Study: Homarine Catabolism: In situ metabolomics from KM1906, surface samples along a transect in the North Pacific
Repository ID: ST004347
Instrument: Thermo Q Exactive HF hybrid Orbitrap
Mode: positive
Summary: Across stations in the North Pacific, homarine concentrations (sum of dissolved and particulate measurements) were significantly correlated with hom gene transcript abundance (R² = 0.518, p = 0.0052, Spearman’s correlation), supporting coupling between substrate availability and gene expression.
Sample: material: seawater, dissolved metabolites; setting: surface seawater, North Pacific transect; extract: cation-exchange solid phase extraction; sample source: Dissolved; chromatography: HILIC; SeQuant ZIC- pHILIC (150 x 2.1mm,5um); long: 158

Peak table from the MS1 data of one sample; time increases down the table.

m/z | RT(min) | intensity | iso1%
109.076 | 9.04 | 4.0e4 | -
170.118 | 9.05 | 2.1e4 | -
89.060 | 9.05 | 1.8e4 | -
208.170 | 9.05 | 1.7e4 | -
231.040 | 9.05 | 1.7e4 | -
188.128 | 9.07 | 3.0e4 | -
107.061 | 9.07 | 1.7e4 | -
170.093 | 9.09 | 1.0e5 | -
127.050 | 9.09 | 5.1e4 | -
162.095 | 9.09 | 2.1e4 | -
75.056 | 9.10 | 1.2e5 | -
122.007 | 9.10 | 3.4e4 | -
211.108 | 9.10 | 2.3e4 | -
319.055 | 9.10 | 2.0e4 | -
430.025 | 9.10 | 1.9e4 | -
208.128 | 9.12 | 3.1e4 | -
164.141 | 9.12 | 2.7e4 | -
279.903 | 9.12 | 2.4e4 | -
141.955 | 9.12 | 2.2e4 | -
369.135 | 9.12 | 1.7e4 | -
154.050 | 9.13 | 8.5e4 | -
130.050 | 9.13 | 3.9e4 | -
373.095 | 9.13 | 3.6e4 | -
223.037 | 9.13 | 2.0e4 | -
186.185 | 9.13 | 2.0e4 | -
68.050 | 9.13 | 1.9e4 | -
151.112 | 9.13 | 1.7e4 | -
180.984 | 9.15 | 8.3e4 | -
96.958 | 9.15 | 4.0e4 | -
316.189 | 9.15 | 3.6e4 | -
228.160 | 9.15 | 3.2e4 | -
136.950 | 9.15 | 2.1e4 | -
138.055 | 9.16 | 4.2e4 | -
411.109 | 9.16 | 2.0e4 | -
160.035 | 9.18 | 3.9e4 | -
366.051 | 9.18 | 3.2e4 | -
360.181 | 9.18 | 2.3e4 | -
106.972 | 9.18 | 2.0e4 | -
168.946 | 9.20 | 7.7e4 | -
76.103 | 9.20 | 7.4e4 | -
